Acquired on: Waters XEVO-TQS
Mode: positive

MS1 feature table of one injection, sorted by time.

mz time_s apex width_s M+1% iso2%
142.551 299 3.8e6 6 - -
87.379 299 2.4e6 12 - -
218.846 300 3.9e6 15 - -
219.166 300 3.8e6 27 - -
118.806 300 3.4e6 16 - -
117.461 300 3.4e6 7 - -
190.683 301 3.8e6 20 - -
149.848 301 3.5e6 17 - -
123.990 301 3.4e6 19 - -
124.054 301 2.9e6 12 - -
142.487 301 2.9e6 11 - -
88.083 301 2.5e6 6 - -
143.127 302 3.7e6 25 - -
73.426 302 3.4e6 11 - -
282.723 302 3.4e6 6 - -
177.306 302 3.3e6 6 - -
190.491 302 2.6e6 6 - -
193.820 303 4.0e6 30 - -
193.307 303 3.7e6 11 - -
99.924 303 3.3e6 12 - -
193.755 303 3.3e6 5 - -
160.409 304 3.1e6 10 - -
97.876 304 3.1e6 12 - -
134.167 304 3.1e6 25 - -
150.040 304 2.5e6 11 - -
198.940 305 3.6e6 15 - -
99.860 305 3.2e6 10 - -
226.654 305 3.2e6 6 - -
87.699 305 2.8e6 7 - -
123.862 306 3.6e6 11 - -
194.140 306 3.2e6 9 - -
127.894 307 3.9e6 22 - -
142.679 307 3.9e6 15 - -
123.734 307 3.6e6 12 - -
282.595 307 3.6e6 5 - -
88.019 307 3.4e6 7 - -
97.940 307 2.8e6 7 - -
104.084 307 2.7e6 7 - -
149.976 307 2.5e6 9 - -
198.748 308 3.5e6 8 - -
128.150 308 3.4e6 10 - -
102.164 308 3.3e6 7 - -
88.211 308 3.1e6 18 - -
99.796 308 2.7e6 7 - -
193.884 309 3.9e6 63 - -
194.012 309 3.2e6 7 - -
101.844 309 3.0e6 14 - -
190.875 310 3.5e6 5 - -
199.068 310 3.5e6 14 - -
128.214 310 2.8e6 9 - -
123.606 311 3.9e6 7 - -
283.043 311 3.5e6 10 - -
147.992 311 3.4e6 11 - -
282.531 311 2.9e6 5 - -
140.759 311 2.8e6 14 - -
87.827 313 3.8e6 29 - -
142.551 313 3.5e6 9 - -
134.999 313 3.3e6 8 - -
143.768 313 3.2e6 7 - -
98.068 314 3.0e6 17 - -
97.684 314 2.7e6 7 - -
190.619 315 3.4e6 7 - -
131.927 315 3.3e6 5 - -
147.736 315 3.1e6 8 - -
124.054 315 2.8e6 12 - -
100.116 315 2.8e6 6 - -
149.656 315 2.7e6 16 - -
301.156 316 4.0e6 55 - -
118.678 316 3.1e6 10 - -
112.789 316 2.3e6 10 - -
87.635 317 2.8e6 15 - -
111.317 317 2.7e6 14 - -
218.846 318 3.3e6 20 - -
119.190 318 3.1e6 11 - -
103.892 318 3.1e6 13 - -
101.908 318 2.8e6 13 - -
194.140 318 2.8e6 9 - -
282.595 318 2.7e6 8 - -
218.654 319 3.8e6 29 - -
282.659 319 3.8e6 7 - -
227.166 319 3.5e6 13 - -
218.590 319 3.4e6 33 - -
123.670 319 3.2e6 17 - -
98.004 320 3.6e6 48 - -
218.782 320 3.6e6 9 - -
193.307 320 3.1e6 9 - -
149.784 320 3.1e6 14 - -
133.463 320 3.0e6 5 - -
226.718 320 2.7e6 13 - -
162.265 321 3.8e6 40 - -
115.989 321 3.0e6 17 - -
123.798 322 3.1e6 10 - -
177.306 322 3.1e6 6 - -
194.076 322 2.9e6 9 - -
117.717 323 3.7e6 14 - -
119.126 323 3.1e6 11 - -
124.118 323 3.0e6 16 - -
148.056 323 2.9e6 12 - -
193.371 323 2.8e6 6 - -
216.861 323 2.7e6 6 - -
